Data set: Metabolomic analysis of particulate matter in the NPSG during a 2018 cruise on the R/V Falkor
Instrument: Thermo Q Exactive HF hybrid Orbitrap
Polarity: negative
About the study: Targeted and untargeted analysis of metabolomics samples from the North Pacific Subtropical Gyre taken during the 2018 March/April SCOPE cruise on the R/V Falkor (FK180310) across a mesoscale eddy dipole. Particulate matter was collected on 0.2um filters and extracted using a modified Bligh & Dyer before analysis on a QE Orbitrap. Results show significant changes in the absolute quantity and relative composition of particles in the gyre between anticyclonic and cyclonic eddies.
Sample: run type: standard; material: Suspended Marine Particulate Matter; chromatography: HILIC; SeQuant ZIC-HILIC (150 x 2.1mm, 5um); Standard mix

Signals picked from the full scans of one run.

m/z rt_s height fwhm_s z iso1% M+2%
283.802 189 1.6e5 15 - - -
155.999 189 1.1e5 44 - - -
439.801 189 1.1e5 11 - - -
199.097 189 8.0e4 6 - - -
196.866 190 3.8e5 18 - - -
105.935 191 5.0e5 27 - - -
515.772 192 2.5e5 18 - - -
61.037 192 9.9e4 6 - - -
111.044 193 8.7e4 7 - - -
227.349 194 1.7e5 30 - - -
60.974 194 1.4e5 17 - - -
156.029 194 1.0e5 16 - - -
201.124 194 9.4e4 21 - - -
287.114 194 9.0e4 13 - - -
60.869 195 5.2e5 35 - - -
61.027 195 2.5e5 19 - - -
651.807 195 2.4e5 20 - - -
348.870 195 1.8e5 24 - - -
229.144 195 8.7e4 6 - - -
159.067 195 3.2e5 6 - - -
133.051 195 2.8e5 8 - - -
189.077 195 1.9e5 8 - - -
328.906 195 1.6e5 27 - - -
271.119 195 1.5e5 76 - - -
100.039 195 1.1e5 18 - - -
108.056 195 1.0e5 8 - - -
61.010 196 1.4e5 10 - - -
170.996 196 9.7e4 23 - - -
225.089 196 9.6e4 7 - - -
227.129 197 9.5e4 11 - - -
154.086 197 7.4e4 13 - - -
118.040 198 5.5e5 4 - - -
105.045 198 4.8e5 8 - - -
171.067 198 4.7e5 6 - - -
130.040 198 4.6e5 6 - - -
293.176 198 2.1e5 103 - - -
198.078 198 1.9e5 9 - - -
90.009 198 1.6e5 7 - - -
149.046 198 1.5e5 6 - - -
93.008 198 1.4e5 5 - - -
135.067 198 1.4e5 4 - - -
133.040 198 1.3e5 14 - - -
213.089 198 1.2e5 10 - - -
161.046 198 1.2e5 5 - - -
164.082 198 1.1e5 6 - - -
184.046 198 1.0e5 32 - - -
82.029 199 6.4e5 4 - - -
121.051 199 4.6e5 7 - - -
134.035 199 4.2e5 8 - - -
136.051 199 3.8e5 11 - - -
148.051 199 3.7e5 7 - - -
95.024 199 3.2e5 14 - - -
147.067 199 3.2e5 5 - - -
150.066 199 3.2e5 9 - - -
115.039 200 9.9e4 9 - - -
113.060 201 1.4e5 24 - - -
126.904 201 1.4e5 9 - - -
133.991 202 2.2e5 14 - - -
340.908 202 1.1e5 14 - - -
117.091 202 1.0e5 5 - - -
172.957 203 4.9e5 87 - - -
60.974 203 1.2e5 20 - - -
168.004 204 1.0e5 8 - - -
196.910 205 2.0e5 18 - - -
198.922 205 1.8e5 15 - - -
96.984 205 9.1e4 11 - - -
157.015 205 8.9e4 10 - - -
123.055 206 6.5e5 6 - - -
148.051 206 6.4e5 4 - - -
157.051 206 6.1e5 4 - - -
66.009 206 6.0e5 5 - - -
130.040 206 5.9e5 4 - - -
163.062 206 5.9e5 5 - - -
171.067 206 5.3e5 4 - - -
65.997 206 5.3e5 10 - - -
150.066 206 5.0e5 6 - - -
107.024 206 5.0e5 5 - - -
118.040 206 4.9e5 5 - - -
147.067 206 4.6e5 4 - - -
122.035 206 4.6e5 5 - - -
138.066 206 4.4e5 5 - - -
133.051 206 4.3e5 4 - - -
175.062 206 4.2e5 4 - - -
186.078 206 4.2e5 5 - - -
111.055 206 4.1e5 10 - - -
110.035 206 3.8e5 11 - - -
189.078 206 2.9e5 4 - - -
108.019 206 2.9e5 11 - - -
149.046 206 2.8e5 11 - - -
93.008 206 2.4e5 8 - - -
96.056 206 2.4e5 6 - - -
99.019 206 2.3e5 16 - - -
121.039 206 2.3e5 12 - - -
190.073 206 2.0e5 5 - - -
97.040 206 2.0e5 10 - - -
134.071 206 1.9e5 7 - - -
116.024 206 1.7e5 5 - - -
96.008 206 1.5e5 14 - - -
61.004 206 1.8e5 24 - - -
233.103 206 1.5e5 10 - - -
80.011 207 9.3e4 7 - - -
89.023 207 8.3e4 8 - - -
84.008 208 1.6e5 36 - - -
174.022 209 2.8e5 14 - - -
111.019 209 2.1e5 18 - - -
61.009 209 1.5e5 15 - - -
60.974 209 1.5e5 8 - - -
155.070 209 1.3e5 40 - - -
113.034 209 1.2e5 15 - - -
275.150 209 8.5e4 12 - - -
239.056 211 2.4e5 20 - - -
136.076 211 1.4e5 46 - - -
61.036 212 2.1e5 22 - - -
247.119 212 1.1e5 9 - - -
134.960 213 3.1e5 50 - - -
93.045 213 1.1e5 20 - - -
61.027 215 2.7e5 12 - - -
305.124 215 1.3e5 8 - - -
191.092 217 8.0e4 9 - - -
137.035 218 2.1e5 30 - - -
61.009 219 1.5e5 22 - - -
65.013 220 3.3e5 11 - - -
335.172 220 1.6e5 59 - - -
60.974 220 1.5e5 30 - - -
115.039 220 1.3e5 46 - - -
122.024 220 1.1e5 21 - - -
95.979 221 4.4e5 209 - - -
227.350 221 1.7e5 17 - - -
275.114 221 1.6e5 33 - - -
215.074 221 8.6e4 6 - - -
303.145 222 1.0e5 21 - - -
60.870 223 4.7e5 20 - - -
154.946 223 2.5e5 69 - - -
239.140 223 1.2e5 21 - - -
119.024 224 6.7e4 12 - - -
85.998 225 3.7e5 6 - - -
283.083 225 3.5e5 22 - - -
61.036 225 1.5e5 7 - - -
113.060 225 1.2e5 11 - - -
170.996 225 8.6e4 18 - - -
154.086 225 8.5e4 7 - - -
96.976 226 3.3e5 232 - - -
336.328 226 2.1e5 20 - - -
373.187 226 8.6e4 12 - - -
289.129 226 3.4e5 171 - - -
193.035 226 1.0e5 17 - - -
227.092 226 9.3e4 9 - - -
277.129 227 5.5e5 162 - - -
227.347 227 1.8e5 15 - - -
168.004 227 7.3e4 4 - - -
157.086 227 6.4e4 8 - - -
235.119 228 1.6e5 55 - - -
80.011 228 1.1e5 11 - - -
131.035 229 2.6e5 10 - - -
231.087 229 2.2e5 47 - - -
100.039 229 1.5e5 36 - - -
121.040 229 1.1e5 5 - - -
82.029 230 5.1e5 6 - - -
82.040 230 5.1e5 7 - - -
68.013 230 4.8e5 5 - - -
65.997 230 4.2e5 5 - - -
86.024 230 4.0e5 8 - - -
65.013 230 3.8e5 5 - - -
150.066 230 3.3e5 6 - - -
138.066 230 2.4e5 6 - - -
217.108 230 2.3e5 11 - - -
189.077 230 1.5e5 5 - - -
97.039 230 1.5e5 9 - - -
108.056 230 1.0e5 28 - - -
96.008 230 9.2e4 9 - - -
145.051 231 5.5e5 5 - - -
148.051 231 3.6e5 6 - - -
159.066 231 2.5e5 6 - - -
291.145 231 2.2e5 29 - - -
292.140 231 1.9e5 15 - - -
186.149 231 1.6e5 20 - - -
108.019 231 1.5e5 6 - - -
307.140 231 1.1e5 9 - - -
107.933 231 9.6e4 29 - - -
229.144 231 9.2e4 24 - - -
199.097 231 7.3e4 17 - - -
61.027 232 2.5e5 23 - - -
347.171 232 1.8e5 40 - - -
257.103 232 1.2e5 67 - - -
247.119 232 9.1e4 12 - - -
88.047 232 9.0e4 10 - - -
101.034 232 6.8e4 15 - - -
230.139 233 1.8e5 24 - - -
139.031 233 1.5e5 14 - - -
273.098 233 1.4e5 26 - - -
241.108 233 1.2e5 46 - - -
155.999 233 1.2e5 56 - - -
375.203 233 1.1e5 19 - - -
305.125 233 7.8e4 14 - - -
192.913 234 1.7e5 18 - - -
194.910 234 1.5e5 19 - - -
257.140 234 1.1e5 19 - - -
391.198 234 1.1e5 17 - - -
220.178 234 8.0e4 9 - - -
217.072 235 5.9e4 6 - - -
273.135 236 2.7e5 77 - - -
219.087 236 2.5e5 46 - - -
61.036 236 1.9e5 28 - - -
145.035 236 1.4e5 37 - - -
113.060 236 1.0e5 13 - - -
149.046 236 1.0e5 9 - - -
60.967 237 5.2e5 8 - - -
211.046 237 1.6e5 28 - - -
89.023 237 1.1e5 27 - - -
136.076 237 1.0e5 15 - - -
227.201 237 9.9e4 29 - - -
121.040 237 9.6e4 9 - - -
338.910 237 9.2e4 12 - - -
219.124 237 1.3e5 38 - - -
110.975 238 5.1e5 17 - - -
78.966 238 7.4e4 6 - - -
60.870 239 5.4e5 7 - - -
213.073 240 1.1e5 50 - - -
346.872 240 1.1e5 24 - - -
266.090 240 1.1e5 15 - - -
331.176 240 9.1e4 18 - - -
243.087 240 8.6e4 15 - - -
191.092 240 7.5e4 6 - - -
60.981 242 2.2e5 4 - - -
97.065 242 2.0e5 21 - - -
96.056 242 1.5e5 11 - - -
185.154 242 1.4e5 59 - - -
186.006 242 1.2e5 14 - - -
103.039 242 8.4e4 11 - - -
227.349 243 1.5e5 8 - - -
157.015 243 1.3e5 35 - - -
61.005 243 1.2e5 10 - - -
131.035 244 4.4e5 11 - - -
130.040 244 4.3e5 6 - - -
118.040 244 3.2e5 12 - - -
157.051 244 2.9e5 7 - - -
198.078 244 1.9e5 16 - - -
187.061 244 1.8e5 8 - - -
61.009 244 1.5e5 11 - - -
61.009 244 1.5e5 26 - - -
93.008 244 1.4e5 17 - - -
116.024 244 9.8e4 11 - - -
205.867 244 9.6e4 13 - - -
145.051 245 4.8e5 4 - - -
105.045 245 4.4e5 14 - - -
120.056 245 4.1e5 8 - - -
171.067 245 3.6e5 8 - - -
144.056 245 1.5e5 15 - - -
149.046 245 9.8e4 15 - - -
389.182 245 8.9e4 9 - - -
61.017 247 4.1e5 8 - - -
191.093 247 9.3e4 7 - - -
146.024 247 7.0e4 6 - - -
110.957 248 1.7e5 10 - - -
199.097 248 9.2e4 13 - - -
82.040 250 6.1e5 6 - - -
66.009 250 3.0e5 10 - - -
164.001 250 2.3e5 17 - - -
227.346 250 1.9e5 14 - - -
82.953 250 1.4e5 14 - - -
134.071 250 1.3e5 13 - - -
135.043 251 1.9e5 18 - - -
197.042 252 1.3e5 13 - - -
275.150 253 9.4e4 6 - - -
105.935 254 2.0e5 21 - - -
227.092 254 9.4e4 7 - - -
217.119 254 9.1e4 5 - - -
60.979 255 1.4e5 8 - - -
201.113 255 1.3e5 68 - - -
75.008 255 1.0e5 10 - - -
287.114 255 9.9e4 17 - - -
187.061 256 7.0e4 9 - - -
338.910 257 1.3e5 9 - - -
77.968 257 8.3e4 7 - - -
60.980 259 1.6e5 9 - - -
80.011 259 9.6e4 6 - - -
93.000 260 1.8e5 13 - - -
117.091 260 1.1e5 18 - - -
315.145 260 9.3e4 9 - - -
331.140 260 6.7e4 5 - - -
61.027 261 2.4e5 34 - - -
120.056 262 6.4e5 4 - - -
93.008 262 1.1e5 6 - - -
95.024 263 1.6e5 10 - - -
78.918 263 1.4e5 19 - - -
249.098 263 1.4e5 5 - - -
307.140 263 1.2e5 43 - - -
61.009 264 1.4e5 33 - - -
155.070 264 1.3e5 15 - - -
185.154 264 1.1e5 5 - - -
116.927 265 4.4e5 40 - - -
61.036 265 2.2e5 10 - - -
60.974 266 1.4e5 48 - - -
213.073 266 1.0e5 7 - - -
134.071 266 8.2e4 6 - - -
60.967 267 6.2e5 6 - - -
60.870 267 4.8e5 17 - - -
243.087 267 7.1e4 8 - - -
60.956 268 3.3e5 18 - - -
96.984 268 9.7e4 11 - - -
257.103 268 9.5e4 12 - - -
317.161 268 2.2e5 82 - - -
77.968 268 9.5e4 6 - - -
61.002 269 4.5e5 6 - - -
61.027 269 2.6e5 6 - - -
346.872 269 9.2e4 21 - - -
102.055 269 8.8e4 16 - - -
273.098 270 1.4e5 23 - - -
163.062 271 5.9e5 4 - - -
157.051 271 5.9e5 4 - - -
133.051 271 5.9e5 4 - - -
124.051 271 5.9e5 5 - - -
111.055 271 5.7e5 4 - - -
122.035 271 5.7e5 5 - - -
159.067 271 5.2e5 12 - - -
107.024 271 5.1e5 5 - - -
186.078 271 4.9e5 5 - - -
147.067 271 4.8e5 5 - - -
177.077 271 4.8e5 4 - - -
108.019 271 4.4e5 8 - - -
99.019 271 4.0e5 6 - - -
149.046 271 3.9e5 6 - - -
162.066 271 3.9e5 4 - - -
146.071 271 3.9e5 5 - - -
110.035 271 3.9e5 12 - - -
175.062 271 3.8e5 4 - - -
138.066 271 3.8e5 10 - - -
95.024 271 3.6e5 4 - - -
108.055 271 3.5e5 4 - - -
189.077 271 3.2e5 7 - - -
114.018 271 3.1e5 4 - - -
134.071 271 3.0e5 3 - - -
172.062 271 3.0e5 3 - - -
96.056 271 2.9e5 5 - - -
144.056 271 2.8e5 13 - - -
125.035 271 2.7e5 8 - - -
135.067 271 2.6e5 8 - - -
200.094 271 2.5e5 5 - - -
116.024 271 2.5e5 5 - - -
198.078 271 2.4e5 14 - - -
202.073 271 2.3e5 5 - - -
97.040 271 2.1e5 19 - - -
137.035 271 2.1e5 9 - - -
146.035 271 1.9e5 3 - - -
161.046 271 1.6e5 6 - - -
100.039 271 1.6e5 63 - - -
96.008 271 1.4e5 7 - - -
119.024 271 1.4e5 5 - - -
136.076 271 1.2e5 36 - - -
157.015 271 9.9e4 19 - - -
171.102 272 1.3e5 14 - - -
227.201 273 1.3e5 11 - - -
170.996 273 1.0e5 9 - - -
249.098 274 9.0e4 6 - - -
233.103 275 1.2e5 54 - - -
74.024 276 4.1e5 19 - - -
134.960 276 2.8e5 129 - - -
391.197 276 7.9e4 7 - - -
182.996 277 3.4e5 17 - - -
76.987 277 2.7e5 7 - - -
185.154 277 1.4e5 66 - - -
89.023 277 8.2e4 15 - - -
113.060 278 1.2e5 23 - - -
146.071 279 3.5e5 7 - - -
75.008 279 1.5e5 43 - - -
172.976 279 1.5e5 58 - - -
165.077 279 1.4e5 8 - - -
170.030 279 1.3e5 13 - - -
196.062 279 1.2e5 11 - - -
164.046 279 1.1e5 7 - - -
315.145 279 7.6e4 9 - - -
227.346 279 1.6e5 5 - - -
168.004 279 1.2e5 25 - - -
137.940 280 1.3e5 122 - - -
180.957 280 8.4e4 4 - - -
60.974 281 1.6e5 7 - - -
428.837 283 1.2e5 29 - - -
179.087 284 3.0e5 6 - - -
115.039 284 1.3e5 21 - - -
78.918 284 9.4e4 4 - - -
61.002 285 3.1e5 16 - - -
155.999 285 1.2e5 12 - - -
219.124 286 1.0e5 15 - - -
249.098 286 9.1e4 14 - - -
60.957 287 2.9e5 17 - - -
100.984 287 2.6e5 5 - - -
171.102 287 1.7e5 6 - - -
152.038 288 1.0e5 14 - - -
60.869 289 5.5e5 10 - - -
107.933 289 8.6e4 8 - - -
61.007 289 1.4e5 31 - - -
155.070 289 1.3e5 27 - - -
128.034 289 9.2e4 5 - - -
243.087 289 8.7e4 9 - - -
61.036 290 1.8e5 13 - - -
227.346 290 1.2e5 5 - - -
213.073 290 1.1e5 6 - - -
96.984 291 8.9e4 13 - - -
243.062 292 2.8e5 16 - - -
157.015 292 9.4e4 15 - - -
